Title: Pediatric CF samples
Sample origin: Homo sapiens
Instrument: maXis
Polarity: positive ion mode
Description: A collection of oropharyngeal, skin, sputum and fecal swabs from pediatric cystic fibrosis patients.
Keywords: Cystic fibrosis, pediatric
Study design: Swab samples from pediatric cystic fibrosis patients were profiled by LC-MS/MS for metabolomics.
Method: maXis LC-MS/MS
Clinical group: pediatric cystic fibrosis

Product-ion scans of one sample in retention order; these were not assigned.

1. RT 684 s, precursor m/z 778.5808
(117.0905,67)
(157.1250,33)
(175.1325,75)
(206.1364,15)
(215.1422,28)
(233.1752,100)
(235.1652,15)
(247.8264,18)
(262.1991,19)
(264.1821,31)
(273.1863,21)
(291.2163,38)
(389.2513,40)
(407.3003,21)
(429.3692,16)
(438.2880,21)
(447.2989,37)
(467.3106,35)
(496.3300,32)
(505.3305,39)
(621.4255,32)
(641.4463,22)
(679.4590,34)
(737.5008,23)
(738.5110,20)
(775.5739,33)
(776.5404,18)
(776.5809,25)

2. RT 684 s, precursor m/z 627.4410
(87.0428,15)
(117.0925,49)
(118.0935,16)
(157.1177,29)
(175.1319,70)
(186.1206,34)
(233.1747,42)
(251.1860,17)
(291.2144,17)
(307.2652,32)
(323.2543,31)
(343.1832,14)
(380.2419,15)
(389.2493,57)
(409.2679,20)
(438.2917,15)
(445.2793,20)
(447.2940,67)
(448.2956,16)
(467.8094,15)
(487.8270,14)
(496.3281,23)
(505.3351,72)
(506.3333,19)
(563.3766,37)
(564.3795,24)
(621.4156,59)
(625.4978,100)

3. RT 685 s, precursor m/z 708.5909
(183.2112,3)
(227.1997,100)
(228.2028,18)
(283.2663,2)
(311.2960,3)
(312.2941,3)
(361.2312,5)
(365.1349,10)
(366.1372,3)
(401.2268,3)
(413.3056,2)
(705.5216,4)
(706.5602,4)
(708.5837,45)

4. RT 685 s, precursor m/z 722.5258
(99.0811,5)
(115.0753,5)
(117.0915,13)
(157.1239,3)
(158.1274,4)
(175.1324,19)
(215.1466,5)
(233.1748,17)
(273.1928,4)
(283.2625,100)
(284.2668,20)
(291.2140,7)
(307.2612,5)
(331.2068,6)
(377.2281,6)
(389.2484,6)
(447.2903,10)
(505.3370,9)
(521.4112,3)
(563.3715,8)
(616.4689,4)
(621.4116,7)
(679.4582,16)
(719.5005,6)
(719.5466,6)
(720.4886,4)
(720.5441,3)
(720.6385,32)

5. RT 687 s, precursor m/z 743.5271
(117.0893,7)
(159.1396,6)
(175.1337,7)
(233.1768,5)
(244.1637,6)
(289.1945,5)
(291.2178,5)
(302.2019,5)
(309.2780,100)
(310.2807,8)
(367.2645,6)
(382.2990,6)
(389.2492,7)
(395.3676,7)
(397.3843,6)
(398.3816,6)
(438.2991,6)
(447.2929,6)
(447.3149,6)
(525.3445,6)
(563.3770,7)
(621.4157,5)
(735.4924,8)
(737.5056,8)
(739.6041,7)
(740.5331,7)
(741.5425,21)
(743.5211,13)

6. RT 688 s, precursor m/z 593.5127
(105.0961,6)
(117.0656,4)
(121.0987,4)
(166.0900,5)
(175.1470,6)
(177.1282,5)
(180.9860,6)
(183.1027,10)
(205.1585,5)
(217.2005,5)
(221.1184,4)
(241.1924,5)
(295.2205,5)
(298.1457,4)
(301.2162,5)
(307.1714,7)
(308.1972,5)
(311.1978,21)
(337.1033,9)
(352.9378,7)
(381.3733,4)
(395.3589,5)
(472.9844,4)
(522.4966,4)
(554.3777,8)
(590.4730,13)
(591.4891,55)
(593.5109,100)

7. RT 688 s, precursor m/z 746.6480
(133.0837,3)
(273.1908,2)
(309.2780,100)
(310.2817,20)
(311.2913,7)
(335.2036,2)
(409.7752,2)
(467.3045,3)
(496.3169,2)
(525.3492,3)
(547.4263,2)
(554.3596,3)
(743.5481,5)
(744.1735,3)
(744.5391,5)
(744.8409,7)

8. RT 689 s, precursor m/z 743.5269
(99.0804,7)
(117.0919,20)
(157.1239,8)
(175.1320,24)
(215.1447,11)
(233.1710,12)
(248.1628,6)
(267.1547,6)
(309.2789,100)
(310.2826,25)
(389.2536,9)
(398.3795,7)
(427.2962,8)
(447.2942,16)
(495.8291,6)
(505.3337,8)
(506.3327,6)
(525.3605,8)
(563.3763,15)
(621.4115,7)
(622.4272,15)
(679.4534,14)
(680.4692,6)
(737.5054,11)
(739.5758,12)
(740.5836,13)
(741.5254,23)
(741.5625,33)

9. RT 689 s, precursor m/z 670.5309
(163.1499,5)
(167.1096,4)
(218.1394,4)
(235.1290,4)
(235.1701,6)
(307.2640,12)
(309.2758,7)
(319.1914,4)
(323.2546,15)
(324.2610,4)
(325.1967,4)
(344.2249,4)
(365.1340,6)
(383.2161,4)
(385.2364,8)
(387.2109,7)
(387.2488,18)
(389.2313,4)
(401.2272,5)
(404.2357,4)
(599.4582,8)
(601.4622,4)
(666.5704,4)
(667.4878,7)
(667.5618,10)
(668.5067,5)
(668.5436,6)
(670.5314,100)

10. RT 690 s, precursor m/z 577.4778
(105.0742,11)
(123.0741,8)
(157.0997,7)
(161.1352,7)
(163.0766,6)
(165.0895,14)
(173.1261,7)
(180.9875,7)
(183.1158,11)
(195.0933,10)
(199.1079,8)
(206.1382,6)
(227.1987,80)
(228.2018,9)
(248.1405,7)
(261.1090,9)
(269.2401,7)
(289.1751,7)
(319.2177,11)
(321.2406,24)
(323.1746,7)
(365.1576,6)
(366.1364,6)
(414.3787,6)
(575.4202,12)
(575.4629,55)
(575.5857,6)
(577.4771,100)

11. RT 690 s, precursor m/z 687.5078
(96.0912,2)
(105.0703,2)
(123.0412,3)
(147.1180,2)
(235.1228,2)
(249.1151,4)
(273.2181,2)
(282.1846,2)
(283.2705,4)
(310.2948,2)
(326.3077,3)
(329.2195,3)
(345.2429,2)
(373.1983,2)
(401.2277,100)
(402.2316,23)
(403.2413,12)
(404.2469,4)
(405.2235,2)
(480.3635,2)
(485.3963,2)
(571.3959,2)
(621.4882,4)
(631.4542,2)
(684.4951,4)
(684.5634,3)
(685.5014,71)
(687.5093,13)

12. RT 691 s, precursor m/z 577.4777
(110.0756,6)
(123.0786,6)
(133.0977,7)
(155.1063,5)
(165.0956,5)
(183.0988,13)
(195.0941,7)
(227.2013,82)
(228.2025,23)
(246.2310,6)
(255.2314,7)
(259.1717,8)
(261.1101,5)
(277.1743,5)
(290.1753,6)
(291.1899,8)
(311.2942,6)
(319.2266,52)
(321.2348,22)
(322.2195,6)
(322.2495,8)
(337.0959,6)
(399.3011,6)
(422.3217,5)
(574.4210,9)
(575.3973,10)
(575.4626,62)
(577.4773,100)

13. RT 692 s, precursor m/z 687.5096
(93.0718,2)
(143.0936,3)
(207.0990,2)
(251.1509,3)
(283.2600,3)
(308.2654,2)
(309.2793,3)
(339.3274,3)
(373.3121,2)
(377.2424,2)
(401.1831,4)
(401.2280,100)
(402.2323,27)
(403.2383,10)
(666.6002,2)
(683.5708,4)
(684.5287,3)
(684.5739,4)
(685.4977,79)
(687.5100,13)

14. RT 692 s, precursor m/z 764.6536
(100.1125,6)
(110.1002,5)
(159.1149,9)
(165.0929,5)
(171.1161,5)
(188.1115,5)
(227.1293,6)
(255.1328,5)
(283.2608,100)
(284.2631,13)
(307.1597,5)
(309.2773,11)
(312.2967,5)
(325.2650,5)
(413.3819,5)
(447.2748,7)
(455.3068,5)
(481.3812,6)
(485.3512,5)
(597.4417,6)
(599.4673,6)
(600.4503,5)
(625.4766,9)
(745.5164,8)
(761.5143,5)
(761.5928,8)
(762.5777,10)
(764.6564,5)

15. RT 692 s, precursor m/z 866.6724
(121.0974,8)
(125.1283,8)
(141.0943,8)
(179.1018,7)
(183.0968,10)
(215.1515,8)
(233.1733,7)
(283.2624,13)
(297.2809,12)
(298.2890,9)
(365.1492,10)
(412.3537,7)
(438.3280,8)
(439.2898,9)
(442.3291,8)
(527.4108,8)
(546.3508,12)
(565.4242,13)
(581.4249,8)
(647.5592,7)
(800.5680,9)
(862.6152,7)
(862.6759,7)
(863.5952,17)
(863.6860,22)
(864.6214,18)
(864.6650,26)
(866.6699,100)

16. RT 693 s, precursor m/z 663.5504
(107.0991,2)
(149.1006,2)
(151.0710,2)
(158.9658,2)
(177.1157,2)
(227.1397,3)
(227.1995,70)
(227.2380,3)
(228.2033,13)
(229.1945,2)
(249.1529,2)
(309.2768,2)
(310.2813,5)
(311.2910,12)
(312.2956,5)
(319.1821,2)
(343.2242,3)
(362.2050,2)
(365.1322,2)
(383.2165,2)
(527.4079,3)
(595.4646,2)
(597.4457,3)
(599.4667,3)
(625.4720,2)
(660.5675,2)
(661.4818,6)
(663.5488,100)

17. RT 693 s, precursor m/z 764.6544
(93.0744,9)
(133.0882,8)
(147.1174,8)
(161.1293,13)
(187.1467,8)
(189.1240,8)
(190.0167,5)
(207.1014,9)
(227.2012,5)
(243.1696,6)
(255.2310,5)
(277.1559,5)
(283.2615,100)
(284.2687,15)
(285.1445,7)
(289.1419,8)
(310.2974,5)
(325.2680,7)
(367.2004,6)
(446.2932,9)
(481.3637,6)
(527.3980,6)
(578.4608,6)
(625.4849,7)
(626.4688,5)
(629.4445,5)
(761.5920,13)
(762.5976,9)

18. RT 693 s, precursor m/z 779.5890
(101.0996,18)
(117.0895,44)
(157.1199,27)
(175.1314,100)
(197.1107,20)
(233.1741,68)
(291.2308,16)
(302.2140,17)
(349.2608,20)
(389.2536,15)
(425.3071,18)
(429.2747,22)
(438.2875,16)
(447.2921,39)
(461.2802,17)
(496.8335,17)
(525.3754,19)
(545.3643,24)
(558.4215,15)
(563.3782,34)
(583.8937,24)
(621.4086,23)
(641.4521,16)
(679.4481,37)
(737.4968,27)
(777.5506,30)
(777.5812,29)
(779.6005,38)

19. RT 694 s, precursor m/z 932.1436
(115.0741,11)
(117.0903,27)
(157.1213,18)
(175.1313,27)
(186.1227,33)
(215.1429,35)
(233.1755,19)
(235.1594,12)
(244.1650,37)
(273.1865,24)
(291.2171,12)
(302.2066,28)
(331.2317,9)
(389.2524,18)
(447.2925,16)
(505.3381,18)
(563.3770,14)
(621.4208,15)
(679.4527,16)
(737.4958,15)
(795.5430,16)
(796.5378,9)
(853.5830,11)
(866.6753,9)
(929.1642,44)
(929.6672,89)
(930.1687,30)
(932.1406,100)

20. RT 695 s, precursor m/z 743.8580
(99.0792,11)
(115.0733,11)
(117.0906,16)
(157.1237,15)
(175.1293,16)
(186.1245,17)
(233.1775,16)
(302.8885,8)
(309.2768,100)
(313.2001,7)
(331.2137,7)
(409.2675,14)
(411.3548,8)
(438.2882,7)
(447.2916,12)
(467.3157,9)
(467.8168,8)
(505.3321,17)
(563.3715,12)
(564.3742,8)
(621.4232,9)
(622.4235,7)
(679.4575,14)
(680.4661,7)
(737.5089,16)
(738.4932,10)
(740.5967,8)
(741.5324,20)

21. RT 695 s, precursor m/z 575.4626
(96.9478,5)
(147.1153,4)
(159.1282,4)
(165.0904,4)
(167.1051,3)
(183.1001,4)
(195.1294,4)
(227.1980,100)
(228.2026,18)
(247.1670,4)
(255.2308,5)
(261.1105,5)
(261.1458,15)
(262.1177,4)
(264.1675,4)
(289.1726,7)
(290.1781,6)
(291.1934,6)
(292.1959,4)
(311.2983,4)
(319.2200,17)
(320.2266,8)
(321.2286,5)
(341.2007,3)
(365.1356,3)
(573.3903,4)
(573.4435,10)
(575.4622,30)

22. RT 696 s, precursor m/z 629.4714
(283.2622,100)
(284.2678,8)
(313.1966,7)
(317.1709,85)
(318.1754,18)
(319.1806,8)
(323.2560,13)
(343.2222,5)
(345.1986,13)
(351.2260,7)
(371.2455,7)
(380.2428,8)
(389.2544,9)
(409.2670,8)
(438.2873,11)
(447.2913,15)
(448.2889,8)
(496.3304,7)
(505.3423,9)
(524.3491,6)
(563.3754,16)
(564.3770,6)
(621.4197,11)
(625.4900,6)
(626.5063,46)
(627.4635,7)
(627.5114,13)
(629.4716,27)

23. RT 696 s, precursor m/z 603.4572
(143.0806,3)
(152.1139,2)
(173.1435,3)
(177.1261,5)
(179.0770,3)
(197.1336,3)
(199.0013,3)
(207.1030,3)
(217.1595,4)
(242.2732,2)
(305.1682,6)
(311.2502,3)
(317.1733,12)
(319.1860,100)
(320.1911,16)
(320.2325,5)
(321.2417,2)
(348.2223,2)
(349.3305,3)
(365.1319,9)
(366.1418,3)
(397.3907,2)
(515.3882,2)
(567.4022,3)
(600.4573,4)
(601.4701,13)
(601.5229,3)
(603.4639,37)

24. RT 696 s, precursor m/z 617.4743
(133.1066,2)
(145.0988,2)
(149.0606,3)
(152.1534,2)
(175.1321,6)
(178.0054,3)
(185.1264,3)
(209.1492,3)
(227.2000,100)
(228.2018,9)
(255.2315,3)
(261.1532,2)
(275.2793,2)
(283.2584,3)
(305.1659,3)
(307.1848,15)
(309.2781,26)
(310.2831,5)
(318.1853,3)
(319.1858,23)
(320.1928,4)
(395.3670,2)
(414.3858,3)
(447.2854,5)
(471.3892,3)
(563.3723,3)
(615.4654,4)
(617.4673,15)

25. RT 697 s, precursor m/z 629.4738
(117.0909,11)
(283.2624,100)
(284.2627,6)
(307.2563,7)
(315.1566,10)
(317.1711,97)
(318.1747,21)
(319.1798,7)
(322.2104,7)
(323.2574,10)
(345.2042,19)
(347.2114,7)
(351.2301,7)
(389.2492,12)
(409.2628,8)
(438.2865,7)
(447.2951,16)
(467.3299,8)
(467.8142,8)
(505.3312,13)
(563.3851,11)
(564.3779,8)
(621.4186,13)
(622.4218,7)
(626.5059,34)
(627.4604,12)
(627.5131,23)
(629.4702,29)

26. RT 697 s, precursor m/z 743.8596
(115.0739,8)
(117.0910,12)
(157.1215,10)
(175.1301,28)
(186.1228,10)
(197.1142,7)
(215.1456,17)
(233.1738,33)
(234.1746,6)
(244.1658,6)
(273.1907,6)
(291.2158,16)
(292.2177,6)
(309.2767,100)
(310.2787,14)
(313.1936,6)
(389.2515,8)
(447.2898,12)
(467.3108,8)
(505.3339,12)
(563.3749,7)
(564.3814,8)
(621.4199,19)
(679.4561,12)
(737.4973,18)
(740.5763,6)
(740.6024,7)
(741.5591,18)

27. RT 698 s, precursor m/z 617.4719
(95.0828,3)
(107.0936,3)
(111.0786,4)
(115.0753,5)
(119.0865,5)
(121.0978,5)
(133.0872,5)
(161.1320,4)
(183.0844,3)
(201.0185,4)
(227.0940,3)
(227.2001,100)
(228.2058,7)
(229.2045,3)
(283.2594,5)
(307.1901,11)
(309.2755,19)
(310.2797,18)
(311.2899,10)
(319.1821,36)
(320.1947,8)
(329.2036,3)
(331.2170,3)
(396.3934,4)
(459.3721,3)
(499.3976,4)
(615.4867,7)
(617.4697,14)

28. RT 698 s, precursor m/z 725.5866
(113.0611,4)
(117.0903,3)
(121.1012,3)
(167.1063,5)
(186.1227,3)
(228.2549,3)
(245.1516,5)
(273.2029,3)
(283.2633,7)
(284.2640,14)
(387.2676,3)
(389.2413,4)
(397.3857,6)
(403.2516,3)
(409.7918,3)
(411.2834,4)
(413.3029,7)
(448.2919,3)
(469.2960,4)
(505.3442,5)
(525.8500,3)
(621.4222,3)
(622.4083,4)
(706.6368,5)
(722.5681,4)
(723.5096,4)
(723.5667,15)
(725.5875,100)

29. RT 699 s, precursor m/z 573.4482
(93.0760,7)
(113.0979,9)
(133.0843,7)
(149.1284,6)
(151.1151,7)
(155.0984,8)
(179.1067,6)
(203.1796,8)
(227.2012,100)
(228.2038,14)
(235.1346,7)
(259.1660,15)
(261.1418,24)
(263.1697,13)
(276.2376,7)
(279.2218,9)
(283.2198,6)
(283.2643,9)
(287.1601,6)
(289.1758,10)
(291.1945,64)
(295.2724,6)
(304.2087,7)
(315.1845,6)
(321.2339,9)
(393.8213,7)
(544.4385,7)
(571.4265,9)

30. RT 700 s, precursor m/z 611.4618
(96.0514,9)
(97.0918,9)
(99.0471,9)
(110.1090,10)
(124.0857,9)
(151.1082,14)
(158.1048,9)
(167.1108,12)
(196.1444,11)
(200.9540,9)
(243.1395,10)
(245.2084,10)
(270.9791,8)
(299.1596,38)
(300.1692,11)
(301.1756,10)
(309.2764,100)
(327.1911,41)
(329.2053,11)
(337.1145,8)
(353.2753,12)
(395.3872,10)
(525.4220,19)
(609.3383,52)
(609.4094,23)
(609.4560,19)
(609.4930,17)
(611.4559,49)

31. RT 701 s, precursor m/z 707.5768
(207.1311,2)
(227.2006,13)
(233.1528,1)
(235.1302,1)
(236.1903,2)
(239.1593,2)
(262.2513,3)
(269.2491,2)
(279.1615,2)
(305.2059,2)
(309.2781,9)
(310.2810,7)
(311.2896,7)
(312.2957,4)
(343.2249,1)
(365.1335,12)
(366.1383,2)
(380.2611,2)
(397.2661,2)
(411.3550,2)
(427.2841,2)
(451.2843,2)
(637.4824,2)
(637.5254,2)
(643.4700,2)
(705.4858,2)
(705.5236,4)
(707.5776,100)

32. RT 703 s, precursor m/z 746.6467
(99.0824,4)
(233.1758,5)
(264.2638,3)
(309.2774,100)
(310.2793,19)
(311.2953,6)
(351.2149,3)
(371.2299,4)
(389.2480,3)
(409.2609,5)
(409.7618,3)
(429.2896,3)
(438.2839,6)
(438.7867,9)
(467.3008,4)
(467.8121,5)
(496.3339,5)
(496.8308,5)
(505.3389,4)
(603.4027,3)
(621.4149,4)
(676.6004,4)
(677.5987,4)
(743.5397,5)
(743.5863,5)
(744.5098,3)
(744.8392,24)
(746.6518,5)

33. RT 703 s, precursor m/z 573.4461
(109.1033,2)
(146.0913,3)
(149.1294,5)
(151.1074,3)
(154.1302,3)
(178.1452,3)
(189.1104,3)
(195.1190,4)
(227.1991,100)
(228.2013,11)
(233.2294,5)
(259.1250,3)
(261.1459,43)
(261.2094,4)
(269.2479,3)
(283.2601,6)
(287.1729,5)
(289.1784,6)
(291.1885,13)
(292.2302,4)
(293.2115,3)
(319.2260,11)
(365.1381,7)
(405.3720,4)
(421.3491,3)
(571.3785,3)
(571.4507,4)
(573.4494,12)

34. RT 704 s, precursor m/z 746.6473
(125.1313,4)
(133.0863,4)
(233.1749,6)
(309.2780,100)
(310.2820,14)
(311.2895,8)
(389.2482,5)
(409.2783,4)
(409.7651,4)
(438.2825,6)
(438.7878,5)
(447.2934,4)
(467.3065,7)
(488.3271,4)
(496.3350,5)
(497.3287,4)
(505.3385,6)
(525.3522,7)
(525.8408,4)
(547.4255,4)
(554.8698,4)
(676.5784,6)
(677.5855,5)
(679.4709,4)
(737.4949,6)
(743.5906,8)
(744.5422,6)
(744.8375,35)

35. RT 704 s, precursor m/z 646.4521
(115.0731,23)
(117.0907,31)
(157.1156,11)
(175.1313,25)
(186.1238,18)
(228.8125,11)
(233.1749,28)
(234.1741,18)
(283.2617,11)
(297.2602,11)
(349.2668,11)
(362.2327,11)
(387.2579,11)
(389.2542,30)
(390.2533,12)
(409.2654,11)
(445.2738,14)
(447.2936,25)
(448.3006,19)
(465.3357,13)
(487.8357,12)
(496.3284,18)
(505.3315,32)
(563.3737,34)
(621.4136,17)
(643.4854,100)
(644.4562,17)
(644.4973,24)

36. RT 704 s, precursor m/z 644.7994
(117.0894,54)
(151.1440,30)
(157.1191,36)
(175.1281,47)
(206.1387,29)
(211.0918,25)
(233.1723,34)
(286.8549,28)
(313.1977,23)
(331.2062,32)
(339.3242,35)
(361.2263,43)
(367.2599,25)
(387.2347,29)
(389.2483,24)
(400.7562,23)
(445.2729,31)
(447.2945,63)
(475.0048,23)
(496.8267,28)
(505.3311,100)
(561.3539,23)
(563.3693,38)
(580.9243,25)
(621.4180,31)
(641.4694,23)
(641.5062,29)
(642.5009,38)

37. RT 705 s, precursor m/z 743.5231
(99.0794,21)
(115.0761,25)
(117.0900,71)
(157.1208,41)
(175.1335,64)
(186.1229,39)
(215.1499,21)
(233.1732,73)
(234.1777,25)
(244.1596,21)
(273.1854,39)
(291.2156,33)
(309.2769,100)
(331.2170,24)
(389.2518,42)
(409.2639,36)
(438.2873,19)
(447.2924,47)
(467.3136,26)
(505.3349,51)
(525.3419,22)
(563.3740,48)
(564.3755,28)
(621.4154,44)
(676.5812,30)
(679.4566,32)
(737.4971,52)
(741.5690,31)

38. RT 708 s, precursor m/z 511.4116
(91.0526,8)
(95.0866,6)
(147.1156,3)
(161.1345,3)
(212.2333,3)
(227.1387,100)
(228.1427,11)
(229.1450,5)
(240.2724,12)
(241.2695,4)
(242.8396,3)
(268.3070,4)
(302.1680,5)
(307.2508,4)
(411.3612,4)
(412.3788,4)
(422.4638,25)
(423.4626,4)
(423.4947,4)
(509.4550,9)
(511.4076,32)

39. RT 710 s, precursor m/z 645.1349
(117.0897,34)
(175.1329,100)
(186.1245,17)
(197.1225,18)
(207.1377,18)
(233.0729,21)
(233.1733,60)
(244.1587,17)
(313.1934,27)
(327.2289,16)
(389.2486,44)
(390.2513,30)
(438.7831,18)
(447.2964,65)
(448.3004,22)
(467.3076,17)
(496.3249,22)
(503.3234,30)
(505.3333,59)
(506.3380,28)
(525.3499,18)
(561.3630,20)
(563.3746,67)
(599.4437,16)
(621.4092,50)
(622.4247,19)
(643.4481,27)
(643.4840,39)

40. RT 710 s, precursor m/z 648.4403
(117.0919,38)
(175.1336,22)
(186.1236,15)
(197.1120,21)
(233.1744,19)
(337.1070,70)
(338.1081,21)
(371.2480,13)
(380.2447,20)
(389.2500,27)
(390.2627,21)
(409.2710,17)
(409.7668,21)
(447.2903,79)
(448.3046,15)
(467.2973,17)
(503.3128,13)
(505.3336,28)
(506.3378,18)
(525.3446,18)
(563.3714,29)
(564.3750,15)
(621.4205,36)
(622.4251,13)
(645.4946,26)
(646.4595,27)
(646.5031,20)
(648.4417,100)

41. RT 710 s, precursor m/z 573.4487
(95.0846,7)
(127.0772,4)
(147.1191,7)
(169.1233,4)
(225.2227,4)
(227.1986,100)
(233.1120,32)
(234.1194,15)
(235.1237,6)
(259.1315,5)
(261.1103,5)
(261.1439,22)
(262.1496,4)
(263.1521,7)
(265.2486,4)
(283.2628,6)
(287.1624,5)
(291.1929,29)
(319.2163,5)
(337.1229,7)
(356.2635,4)
(408.9667,5)
(434.1174,4)
(437.3753,7)
(443.3526,5)
(512.4142,4)
(571.4415,9)
(573.4482,17)

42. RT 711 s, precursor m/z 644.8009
(115.0759,26)
(117.0915,84)
(175.1331,84)
(186.1261,37)
(215.1447,21)
(215.1667,27)
(233.1740,58)
(273.1809,31)
(291.2115,44)
(302.2047,33)
(331.2151,28)
(351.2291,23)
(371.2372,41)
(380.2409,27)
(389.2491,39)
(409.2640,33)
(445.2714,31)
(447.2932,100)
(448.2969,24)
(467.3082,31)
(467.8120,21)
(496.3234,24)
(505.3366,83)
(506.3380,21)
(563.3746,98)
(564.3851,35)
(619.3948,22)
(621.4219,58)

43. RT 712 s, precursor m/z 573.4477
(135.1113,5)
(157.1022,4)
(162.9940,4)
(177.1288,5)
(193.0805,4)
(227.1993,100)
(227.2391,6)
(228.2067,6)
(230.9863,5)
(233.1145,36)
(233.1575,6)
(234.1190,25)
(234.2354,5)
(261.1440,17)
(263.1591,15)
(283.2629,7)
(287.1621,5)
(291.1937,60)
(292.1955,13)
(301.2179,5)
(326.2368,6)
(337.0985,9)
(365.1354,8)
(411.3266,4)
(437.3594,5)
(459.2540,5)
(571.4428,6)
(573.4412,40)

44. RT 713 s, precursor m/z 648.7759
(117.0916,38)
(157.1247,11)
(158.1314,11)
(175.1341,20)
(186.1278,11)
(233.1734,30)
(244.1675,13)
(291.2124,21)
(337.1038,100)
(338.1075,12)
(371.2395,28)
(380.2433,14)
(389.2504,39)
(390.2586,17)
(409.2660,32)
(438.2826,25)
(447.2896,42)
(448.2951,13)
(467.3062,20)
(467.8029,12)
(503.3194,11)
(505.3356,31)
(516.3411,11)
(554.3689,19)
(563.3715,29)
(603.4086,13)
(621.4140,27)
(648.7717,62)

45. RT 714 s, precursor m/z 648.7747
(117.0907,17)
(175.1323,42)
(186.1230,22)
(215.1485,19)
(233.1702,33)
(273.1870,12)
(302.2028,15)
(313.1980,26)
(331.2156,11)
(337.1024,100)
(367.2213,14)
(380.2396,15)
(389.2474,24)
(390.2547,22)
(409.2647,14)
(438.2865,12)
(447.2897,63)
(467.3069,26)
(496.3240,15)
(503.3186,19)
(505.3366,37)
(506.3341,12)
(525.3463,12)
(563.3744,27)
(564.3683,11)
(583.3942,12)
(621.4203,45)
(648.7719,68)

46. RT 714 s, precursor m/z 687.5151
(124.0473,8)
(175.1246,7)
(205.0983,8)
(209.1632,6)
(217.1153,6)
(309.2707,8)
(359.2200,7)
(378.1929,7)
(392.2600,7)
(401.2236,63)
(402.2332,19)
(403.2435,100)
(404.2470,22)
(408.3159,6)
(413.2523,7)
(415.2336,8)
(473.3494,7)
(501.3930,7)
(549.4085,10)
(550.4160,7)
(627.4625,9)
(639.4979,7)
(684.4836,9)
(684.5651,8)
(685.4342,12)
(685.4984,38)
(685.5482,37)
(687.5145,68)

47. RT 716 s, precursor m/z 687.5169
(124.0871,6)
(127.1146,7)
(133.1003,8)
(177.1087,11)
(207.1414,7)
(215.1807,7)
(239.1444,8)
(282.2762,7)
(297.2713,15)
(317.2097,6)
(337.3078,6)
(339.3271,8)
(359.2713,6)
(375.2573,6)
(380.3485,6)
(381.7346,6)
(401.2323,52)
(402.2312,9)
(403.2438,100)
(404.2428,34)
(429.2620,8)
(460.2750,7)
(549.4080,7)
(620.5582,6)
(684.5156,9)
(684.5559,12)
(685.5006,52)
(687.5133,91)

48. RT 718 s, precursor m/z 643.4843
(115.0761,33)
(117.0893,58)
(157.1201,28)
(175.1322,100)
(186.1262,18)
(197.1128,15)
(215.1455,43)
(233.1750,75)
(244.1687,21)
(251.1826,13)
(291.2169,47)
(313.1992,15)
(329.2411,17)
(331.2072,17)
(389.2488,62)
(407.2908,14)
(409.2710,13)
(409.7694,16)
(447.2948,63)
(448.2970,24)
(467.3082,25)
(503.3185,19)
(505.3349,59)
(506.3411,14)
(563.3762,53)
(621.4198,77)
(641.5352,34)
(643.4890,40)

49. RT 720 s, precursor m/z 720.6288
(95.0844,8)
(97.0674,6)
(137.1648,6)
(150.1067,5)
(191.1409,8)
(221.1176,9)
(233.1750,5)
(235.1332,6)
(252.1888,5)
(283.2631,100)
(284.2690,14)
(291.1988,5)
(293.1696,5)
(307.2608,14)
(311.2911,5)
(325.2844,10)
(359.2242,5)
(377.2318,5)
(405.2539,7)
(411.2810,8)
(411.3542,7)
(412.3768,7)
(463.3063,8)
(463.3460,9)
(465.3349,6)
(465.3690,5)
(717.5380,14)
(718.5223,10)

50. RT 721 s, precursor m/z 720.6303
(107.0835,5)
(121.0995,4)
(131.0082,4)
(151.1509,4)
(171.1128,5)
(183.1317,5)
(203.1803,4)
(227.1993,8)
(229.1158,6)
(240.1581,4)
(243.1696,5)
(266.1518,5)
(283.2616,100)
(284.2645,16)
(285.2703,5)
(307.2584,9)
(309.2791,16)
(325.2726,15)
(398.3879,6)
(405.2640,9)
(411.2480,4)
(433.2469,4)
(437.2907,8)
(465.3671,6)
(580.4181,5)
(717.5486,14)
(718.5333,9)
(718.5922,6)

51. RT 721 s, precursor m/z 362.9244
(90.9753,26)
(105.0341,31)
(106.0320,10)
(163.0565,15)
(163.0756,100)
(164.0751,16)
(262.1186,15)
(345.2527,16)
